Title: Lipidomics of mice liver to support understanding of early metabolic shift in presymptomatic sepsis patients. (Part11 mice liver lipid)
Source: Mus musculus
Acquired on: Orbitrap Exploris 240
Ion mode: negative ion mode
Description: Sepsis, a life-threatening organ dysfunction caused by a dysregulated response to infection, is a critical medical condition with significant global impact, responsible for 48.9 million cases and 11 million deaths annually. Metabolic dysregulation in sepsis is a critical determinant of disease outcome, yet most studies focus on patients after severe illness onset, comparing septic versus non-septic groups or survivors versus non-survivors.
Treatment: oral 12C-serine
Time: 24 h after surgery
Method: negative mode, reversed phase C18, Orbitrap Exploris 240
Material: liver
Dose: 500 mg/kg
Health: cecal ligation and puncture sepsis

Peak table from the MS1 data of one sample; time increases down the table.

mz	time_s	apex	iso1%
1114.229	834	7.4e4	-
666.842	834	6.5e4	-
1274.307	835	2.7e5	75
1169.238	835	2.3e5	78
1093.221	835	2.2e5	69
203.074	835	1.7e5	-
1091.221	835	1.7e5	94
201.071	835	1.4e5	-
975.633	835	1.3e5	51
875.146	835	1.1e5	-
1291.277	835	9.4e4	102
862.664	835	7.8e4	-
1096.219	835	7.7e4	-
498.847	835	7.4e4	-
1060.242	835	6.3e4	-
1055.245	836	3.4e5	-
1025.161	836	3.3e5	92
203.087	836	3.2e5	-
224.027	836	2.7e5	-
1336.195	836	2.7e5	-
1261.286	836	2.3e5	116
225.025	836	1.9e5	-
1362.290	836	1.8e5	82
1273.306	836	1.7e5	-
1346.224	836	1.5e5	107
241.056	836	1.3e5	-
1388.169	836	1.3e5	49
1350.180	836	1.3e5	91
1151.189	836	1.2e5	84
240.059	836	1.2e5	-
1367.257	836	1.2e5	130
1360.300	836	1.2e5	105
835.646	836	1.2e5	-
387.097	836	1.2e5	-
1043.619	836	1.0e5	55
1373.184	836	1.0e5	85
248.900	836	9.9e4	-
539.787	836	9.8e4	-
930.649	836	8.3e4	-
1343.192	836	7.9e4	-
492.898	836	7.1e4	-
1385.260	836	7.1e4	-
638.834	836	7.0e4	-
1331.251	836	6.9e4	103
316.887	836	6.6e4	-
1111.606	836	6.2e4	-
570.846	836	6.1e4	-
1372.180	836	6.0e4	-
1326.170	836	3.1e5	116
981.650	836	2.7e5	75
723.593	836	1.5e5	41
1260.286	836	1.5e5	-
567.088	836	1.4e5	-
903.634	836	1.3e5	-
1049.637	836	1.2e5	65
1097.208	836	1.0e5	68
836.649	836	1.0e5	54
1231.203	836	9.7e4	76
929.638	836	7.4e4	-
1204.177	837	8.4e4	87
971.620	837	6.7e4	-
1178.181	838	7.3e4	59
1203.177	838	6.1e4	-
1161.166	838	6.0e4	-
1194.161	838	1.1e5	71
1192.164	838	6.5e4	-
1280.100	838	5.9e4	52
666.604	841	2.4e5	43
1157.167	841	1.1e5	109
205.840	841	7.8e4	-
1055.245	842	3.4e5	102
1085.128	842	1.6e5	100
640.588	842	1.3e5	34
461.116	842	1.2e5	33
656.576	842	1.2e5	-
679.581	842	9.7e4	-
657.579	842	9.3e4	55
683.595	842	9.2e4	48
1125.209	842	8.2e4	90
734.591	842	8.1e4	35
1120.240	842	6.7e4	64
630.560	842	6.0e4	-
507.121	842	5.9e4	46
965.195	842	2.9e5	82
1169.237	842	2.0e5	89
1093.220	842	1.6e5	-
1091.221	842	1.4e5	99
637.589	842	1.3e5	42
1095.219	842	1.2e5	-
654.580	842	6.8e4	-
627.559	842	6.3e4	50
1114.229	842	6.2e4	-
743.139	843	2.8e5	-
745.138	843	1.5e5	50
720.371	845	1.4e5	41
710.631	845	7.4e4	53
695.594	846	3.1e5	48
691.581	846	2.5e5	45
1025.161	846	3.0e5	94
746.591	846	2.0e5	58
692.620	846	1.2e5	38
1119.208	846	1.0e5	46
792.581	846	7.9e4	60
652.589	847	3.6e5	48
642.560	847	2.1e5	46
720.575	847	9.2e4	49
1153.188	847	9.1e4	68
665.566	847	9.0e4	45
682.591	847	6.5e4	-
1151.192	847	6.4e4	101
1229.206	847	6.0e4	105
1139.242	848	9.0e4	106
842.672	848	3.2e5	50
832.644	848	1.3e5	52
910.659	848	9.9e4	-
1086.129	849	1.3e5	101
1085.129	849	1.1e5	-
1206.262	850	1.2e5	99
1205.261	850	8.8e4	-
678.604	852	2.7e5	65
1334.305	852	1.7e5	123
668.575	852	1.5e5	-
241.056	852	9.7e4	-
1121.612	852	6.6e4	56
1462.194	852	6.5e4	-
1402.185	852	3.6e5	98
1063.653	852	3.0e5	68
297.047	852	2.0e5	-
224.027	852	1.9e5	-
1348.326	852	1.9e5	114
1400.185	852	1.8e5	128
203.087	852	1.7e5	-
1131.641	852	1.4e5	54
387.097	852	1.4e5	35
1125.623	852	1.4e5	57
1435.311	852	1.4e5	105
225.025	852	1.2e5	-
1347.324	852	1.2e5	-
240.059	852	1.2e5	-
1053.622	852	1.1e5	-
1011.639	852	9.1e4	80
1367.293	852	8.7e4	-
1447.204	852	8.5e4	99
744.140	852	8.1e4	-
203.074	852	8.0e4	-
1199.628	852	6.3e4	-
1141.596	852	6.2e4	-
1043.651	852	6.1e4	-
849.661	853	3.1e5	45
1410.216	853	2.7e5	113
917.648	853	1.9e5	64
1057.636	853	1.8e5	52
989.647	853	1.6e5	54
876.680	853	1.4e5	48
1420.238	853	1.1e5	83
1441.277	853	1.1e5	140
944.664	853	1.1e5	54
1425.197	853	9.5e4	71
1434.320	853	8.3e4	-
985.636	854	1.3e5	73
911.654	854	9.9e4	-
943.653	854	8.3e4	-
1193.611	854	8.1e4	-
684.547	855	1.0e5	-
807.487	855	7.7e4	-
675.514	855	7.5e4	48
702.534	855	6.2e4	48
753.530	855	2.9e5	43
766.401	855	1.3e5	50
758.369	855	1.2e5	30
756.372	855	1.1e5	49
1158.168	855	1.1e5	-
1247.220	855	9.2e4	-
801.513	855	8.6e4	-
752.533	855	7.0e4	-
1257.287	857	3.6e5	102
712.838	861	1.1e5	-
786.632	861	1.0e5	-
424.911	861	1.0e5	-
1422.177	861	6.5e4	-
463.896	861	6.3e4	-
1355.190	861	6.1e4	-
762.579	861	3.4e5	70
771.478	861	2.2e5	50
504.864	861	1.4e5	-
232.915	861	1.3e5	-
644.851	861	1.3e5	-
259.934	861	1.2e5	-
560.886	861	8.3e4	-
1310.191	861	8.2e4	-
780.825	861	7.1e4	-
203.087	862	2.3e5	-
1330.212	862	1.9e5	120
718.617	862	1.8e5	60
646.614	862	1.7e5	-
791.536	862	1.5e5	38
1217.135	862	1.1e5	-
726.541	862	9.8e4	-
598.854	862	9.4e4	-
201.071	862	9.2e4	-
731.631	862	8.0e4	-
530.867	862	7.2e4	-
634.822	862	7.1e4	-
356.923	862	7.1e4	-
302.899	862	6.8e4	-
394.892	862	6.7e4	-
1353.187	862	6.2e4	-
786.842	862	6.1e4	-
830.570	862	6.1e4	-
234.912	862	6.0e4	-
446.906	863	3.1e5	-
781.508	863	2.0e5	61
300.902	863	1.7e5	-
576.863	863	1.6e5	-
1305.202	863	1.6e5	61
203.074	863	1.2e5	-
718.855	863	1.0e5	-
873.708	863	1.0e5	-
728.539	863	9.3e4	-
566.835	863	8.5e4	-
1399.233	863	7.8e4	-
322.904	863	7.5e4	-
227.495	863	6.8e4	-
430.860	863	6.6e4	-
846.659	863	2.7e5	50
736.562	863	1.8e5	-
925.680	863	1.4e5	-
254.917	863	1.1e5	-
620.598	863	8.6e4	-
656.885	863	6.1e4	-
745.463	864	1.6e5	34
436.877	864	1.3e5	-
734.829	864	6.7e4	-
582.880	865	2.0e5	-
313.078	867	2.7e5	22
1463.335	867	2.7e5	126
224.027	867	1.6e5	-
1474.205	867	1.3e5	135
1484.230	867	1.1e5	116
297.047	867	1.0e5	-
1422.344	867	1.0e5	75
225.025	867	8.9e4	-
1421.343	867	6.8e4	-
1408.324	867	1.6e5	135
395.908	867	8.2e4	-
370.886	867	6.8e4	-
1363.208	871	6.6e4	77
207.837	873	6.5e4	-
684.607	873	2.9e5	63
711.625	873	2.0e5	42
1158.169	873	1.7e5	102
1218.135	873	1.5e5	87
1157.168	873	1.3e5	-
762.622	873	1.3e5	45
707.612	873	1.2e5	72
1311.195	873	6.2e4	73
1248.220	874	2.0e5	103
1247.218	874	1.5e5	-
658.591	874	1.2e5	44
1233.258	874	7.2e4	-
668.620	875	3.4e5	37
1234.259	875	9.4e4	91
1342.198	875	5.9e4	-
1331.307	875	2.1e5	119
748.402	876	1.2e5	46
706.636	877	9.1e4	57
693.597	879	3.2e5	44
748.607	879	2.5e5	47
794.597	879	9.9e4	73
708.826	879	6.9e4	-
1486.350	880	2.7e5	107
297.047	880	8.4e4	-
327.921	880	6.5e4	-
225.025	880	6.2e4	-
1398.237	880	6.1e4	-
239.060	881	2.7e5	-
1459.336	881	2.4e5	141
313.078	881	1.8e5	21
1482.344	881	1.2e5	139
224.027	881	8.2e4	-
368.889	881	1.9e5	-
713.575	886	2.4e5	40
781.562	886	1.8e5	51
785.536	886	1.4e5	51
1399.235	886	7.0e4	78
784.404	886	6.9e4	51
794.432	886	6.5e4	-
730.565	886	6.1e4	41
712.578	886	6.0e4	-
1187.251	889	8.4e4	98
308.917	890	6.2e4	-
1405.326	890	1.4e5	107
1157.168	890	1.0e5	-
313.078	892	1.5e5	29
1158.168	892	1.3e5	87
588.897	892	1.1e5	-
572.852	893	1.3e5	-
650.867	893	1.2e5	-
640.839	893	1.0e5	-
297.047	893	7.8e4	-
578.869	893	7.5e4	-
1339.269	893	6.9e4	-
323.909	893	6.5e4	-
808.613	894	2.5e5	57
764.594	894	9.8e4	47
201.071	894	6.3e4	-
1445.949	900	1.5e5	85
708.651	902	1.1e5	38
698.623	902	6.7e4	39
696.651	903	9.5e4	52
1495.964	904	6.8e4	98
223.028	904	2.9e5	-
1417.915	907	6.4e4	101
1395.932	908	1.7e5	78
346.018	911	1.9e5	-
491.359	912	2.2e5	39
494.245	912	1.4e5	25
212.911	912	1.2e5	-
502.137	912	1.0e5	29
873.610	912	8.6e4	73
831.563	912	6.6e4	-
219.845	912	1.4e5	-
1485.921	912	9.5e4	91
805.623	912	9.2e4	73
492.109	912	6.8e4	36
723.478	913	1.6e5	85
421.226	913	1.5e5	19
221.842	913	1.0e5	-
257.819	913	7.3e4	-
223.028	914	3.3e5	-
1495.962	916	1.2e5	92
1397.948	922	8.1e4	82
1445.947	924	1.7e5	97
223.028	925	2.1e5	-
724.486	926	7.8e4	97
1475.995	928	2.0e5	88
1425.980	939	1.7e5	74
1473.978	939	1.6e5	83
1478.013	941	6.3e4	96
598.854	952	7.6e4	-
1427.995	952	6.8e4	95
796.740	953	6.4e4	50
261.892	957	7.9e4	-
640.839	965	1.1e5	-
226.966	968	2.2e5	16
877.662	970	8.6e4	-
572.852	984	1.2e5	-
514.893	985	2.5e5	13
294.953	985	1.9e5	-
504.864	985	1.2e5	-
582.880	985	2.1e5	-
463.896	985	6.4e4	-
666.841	987	5.9e4	-
708.826	993	8.4e4	-
878.665	1000	6.3e4	59
352.912	1004	8.1e4	-
566.903	1005	6.9e4	30
919.708	1010	9.5e4	85
265.148	1010	5.9e4	-
599.870	1012	6.1e4	-
216.937	1030	6.1e4	-
498.915	1041	6.3e4	-
531.883	1043	6.6e4	-
718.854	1045	1.1e5	-
776.813	1047	6.8e4	-
786.842	1048	6.8e4	-
315.877	1129	6.3e4	-
312.172	1130	6.2e4	-
313.880	1134	7.4e4	-
225.897	1136	6.5e4	-
277.184	1140	8.2e4	-
381.868	1145	5.9e4	-
223.985	1146	6.5e4	-
230.900	1147	8.1e4	-
297.153	1148	1.4e5	-
326.188	1153	7.1e4	-
364.877	1155	1.2e5	-
393.171	1157	1.1e5	-
357.877	1157	9.0e4	-
391.897	1159	1.3e5	-
231.932	1160	2.7e5	-
291.200	1165	7.5e4	-
255.922	1167	1.2e5	-
378.276	1172	5.9e4	-
296.890	1176	1.9e5	-
529.869	1180	6.5e4	-
329.085	1182	7.1e4	-
228.903	1183	1.2e5	-
611.832	1186	6.1e4	-
240.929	1199	1.9e5	-
493.853	1199	8.5e4	-
696.782	1201	6.1e4	-
425.865	1202	8.2e4	-
629.828	1205	6.2e4	-
527.872	1206	1.5e5	-
628.795	1206	6.1e4	-
379.156	1206	9.6e4	-
679.819	1210	7.3e4	-
502.850	1213	1.1e5	-
227.495	1216	2.5e5	-
